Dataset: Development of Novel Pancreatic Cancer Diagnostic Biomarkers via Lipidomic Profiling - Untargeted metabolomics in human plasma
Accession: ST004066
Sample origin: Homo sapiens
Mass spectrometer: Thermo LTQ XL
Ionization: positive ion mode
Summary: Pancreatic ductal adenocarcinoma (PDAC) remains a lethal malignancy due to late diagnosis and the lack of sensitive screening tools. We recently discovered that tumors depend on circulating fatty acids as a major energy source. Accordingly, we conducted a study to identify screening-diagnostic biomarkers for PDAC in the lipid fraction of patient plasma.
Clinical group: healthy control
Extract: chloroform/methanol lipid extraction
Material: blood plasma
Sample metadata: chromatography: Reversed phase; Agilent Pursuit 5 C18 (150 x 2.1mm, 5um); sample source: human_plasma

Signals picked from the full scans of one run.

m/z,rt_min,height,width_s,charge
191.022,0.08,4.4e5,4,-
191.022,0.20,4.4e5,5,-
149.022,0.21,5.8e5,11,-
185.116,0.54,4.2e5,11,-
149.022,0.60,5.7e5,29,-
191.022,0.73,4.2e5,12,-
191.022,0.89,4.2e5,9,-
199.168,1.04,4.7e5,57,-
62.068,1.05,4.2e5,3,-
185.116,1.05,4.0e5,5,-
138.906,1.09,9.3e5,2,-
204.122,1.09,1.0e6,2,-
203.052,1.11,5.4e6,10,-
114.066,1.11,1.6e6,14,-
80.947,1.11,1.4e6,4,-
217.104,1.12,1.8e6,3,-
116.070,1.16,1.3e6,9,-
301.140,1.18,3.1e6,14,-
281.171,1.18,3.0e6,17,-
219.025,1.18,2.1e6,11,-
140.067,1.18,1.1e6,6,-
136.047,1.20,1.1e6,9,-
83.046,1.21,6.4e6,12,-
90.976,1.21,3.3e6,10,-
118.086,1.21,3.0e6,15,-
217.104,1.21,1.2e6,5,-
152.021,1.22,1.1e6,6,-
158.963,1.25,3.1e6,10,-
226.950,1.25,2.8e6,9,-
242.924,1.25,1.5e6,7,-
135.002,1.26,1.6e6,11,-
106.950,1.26,1.1e6,7,-
157.083,1.27,1.9e6,16,-
132.101,1.33,6.9e6,16,-
166.085,1.33,2.4e6,16,-
245.135,1.35,2.4e6,3,-
224.185,1.49,2.1e6,5,-
207.158,1.49,6.1e6,5,-
229.140,1.49,5.3e6,5,-
391.228,1.53,1.4e6,4,-
359.202,1.53,2.0e6,5,-
121.122,1.56,3.5e7,166,1
103.111,1.56,1.7e7,167,-
61.064,1.61,9.8e6,167,-
79.075,1.61,3.7e6,166,-
405.244,1.64,1.1e6,3,-
373.218,1.64,8.7e5,2,-
393.284,1.73,2.5e7,21,1
398.239,1.73,1.1e7,25,1
376.258,1.73,4.0e7,9,1
104.114,1.80,1.2e6,158,-
205.074,1.92,1.7e6,100,-
145.016,1.92,1.5e6,99,-
83.046,1.92,6.3e5,28,-
317.171,2.04,6.3e5,2,-
316.247,2.10,9.2e5,8,-
189.096,2.10,6.2e5,43,-
260.236,2.27,3.5e6,6,1
358.200,2.28,5.3e5,3,-
83.046,2.37,6.4e5,23,-
157.083,2.39,8.2e5,59,-
199.168,2.48,6.3e5,41,-
135.101,2.61,1.1e6,157,-
274.273,2.68,6.7e5,5,-
185.116,2.70,4.8e5,7,-
280.161,2.78,6.9e5,29,-
288.288,2.84,3.6e6,10,1
290.283,2.87,5.9e5,8,-
313.142,2.89,1.2e6,5,-
281.171,2.91,4.8e6,7,-
259.189,2.92,1.2e7,8,1
185.116,2.92,1.0e6,9,-
276.216,2.92,9.4e5,5,-
260.236,2.93,2.8e6,4,-
301.140,2.96,4.7e6,10,1
205.084,2.96,2.1e6,9,-
149.022,2.96,1.9e6,10,-
279.158,2.97,8.2e6,32,1
260.193,3.00,7.3e5,6,-
393.310,3.09,2.4e7,6,1
415.291,3.10,2.0e6,6,-
288.288,3.11,2.3e6,7,-
290.283,3.16,4.4e6,7,1
260.192,3.17,7.3e5,42,-
352.305,3.19,9.3e5,4,-
205.084,3.23,1.5e6,34,-
273.205,3.25,7.7e5,3,-
199.168,3.29,4.3e6,6,-
287.220,3.29,3.6e6,6,-
309.202,3.29,3.3e6,5,-
304.247,3.29,2.5e6,6,-
111.116,3.29,1.1e6,5,-
145.016,3.36,5.8e5,11,-
329.257,3.40,8.8e5,4,-
205.075,3.40,5.7e5,6,-
157.083,3.41,5.9e5,21,-
185.116,3.42,4.0e5,4,-
468.306,3.49,6.3e5,2,-
542.322,3.51,5.8e5,3,-
285.241,3.53,5.7e5,4,-
309.202,3.56,7.1e5,9,-
494.322,3.64,1.8e6,6,-
299.257,3.64,8.6e5,11,-
516.303,3.64,4.7e5,3,-
228.231,3.69,9.0e5,3,-
568.337,3.73,1.2e6,4,-
544.337,3.77,1.9e6,4,-
520.337,3.80,7.8e6,5,1
316.319,3.80,1.5e6,11,-
542.319,3.81,1.2e6,5,-
288.267,3.89,1.2e6,6,-
301.140,3.92,1.3e6,8,-
214.252,3.92,1.3e6,8,-
315.252,3.92,6.2e5,2,-
280.262,3.97,4.5e5,3,-
518.319,3.98,2.1e6,13,1
496.337,4.00,2.9e7,6,1
270.278,4.01,5.2e5,2,-
230.247,4.06,6.5e6,22,1
544.335,4.08,1.3e6,4,-
242.247,4.08,9.4e5,3,-
522.353,4.09,1.1e7,5,1
316.319,4.17,2.1e6,9,-
318.314,4.17,1.9e6,8,-
301.140,4.17,1.5e6,23,-
149.022,4.17,9.1e5,8,-
281.171,4.17,8.3e5,11,-
480.343,4.17,2.7e6,3,-
365.301,4.17,2.2e6,12,-
256.262,4.18,8.7e6,4,1
325.309,4.22,6.2e6,15,1
343.319,4.22,3.4e6,16,-
510.353,4.22,1.7e6,4,-
283.262,4.23,9.4e5,6,-
482.358,4.26,5.2e6,3,-
279.158,4.26,4.4e6,23,-
282.278,4.28,9.1e6,4,1
269.225,4.29,2.2e6,4,-
228.231,4.30,2.3e7,4,1
270.278,4.30,3.5e6,4,-
346.273,4.31,3.0e6,3,-
508.374,4.33,1.7e6,3,-
353.265,4.33,9.1e5,2,-
283.273,4.38,1.1e7,2,1
284.293,4.38,2.8e6,3,-
205.085,4.38,7.3e5,4,-
546.350,4.41,3.8e6,4,1
122.125,4.41,1.2e6,22,-
104.114,4.41,6.3e5,3,-
524.368,4.44,1.4e7,6,1
199.168,4.45,5.5e5,3,-
298.309,4.49,1.3e7,4,1
242.247,4.54,5.0e6,5,-
292.260,4.55,1.3e6,2,-
270.278,4.56,1.9e7,4,1
324.325,4.57,1.5e6,3,-
413.264,4.64,9.4e6,7,1
284.293,4.64,5.0e6,5,-
306.275,4.64,4.5e6,2,-
149.022,4.67,2.7e6,7,-
391.282,4.68,2.8e7,6,1
310.309,4.70,4.8e6,3,-
473.315,4.70,2.5e6,3,-
371.314,4.71,4.9e6,4,-
332.291,4.71,3.6e6,3,-
424.340,4.71,2.7e6,9,-
381.296,4.72,3.0e6,4,-
393.296,4.72,1.7e6,4,-
312.325,4.75,3.6e6,5,-
298.309,4.77,3.4e6,4,-
256.262,4.79,5.6e7,5,1
284.293,4.79,9.0e5,2,-
301.139,4.82,1.2e6,11,-
205.085,4.82,6.6e5,20,-
336.325,4.82,1.5e6,3,-
244.262,4.82,9.0e5,7,-
230.247,4.82,7.2e5,6,-
311.304,4.83,4.3e6,4,1
135.101,4.84,5.6e5,10,-
325.309,4.90,6.7e5,6,-
104.114,4.93,4.5e5,7,-
260.192,4.93,4.0e5,7,-
326.340,4.95,9.9e6,4,1
282.278,4.99,1.3e6,8,-
280.262,4.99,8.2e5,2,-
270.278,5.02,5.8e6,5,1
320.291,5.03,2.0e6,3,-
281.171,5.03,7.2e5,20,-
244.262,5.03,5.7e5,6,-
298.309,5.04,2.0e7,4,1
352.356,5.06,1.5e6,4,-
312.325,5.06,1.4e6,4,-
340.356,5.06,7.8e5,2,-
419.313,5.08,3.1e6,9,1
135.101,5.08,5.0e5,2,-
441.295,5.12,1.2e6,6,-
360.322,5.13,5.5e6,5,1
435.358,5.17,2.3e7,5,1
338.340,5.17,2.1e7,5,1
457.339,5.17,3.2e6,6,1
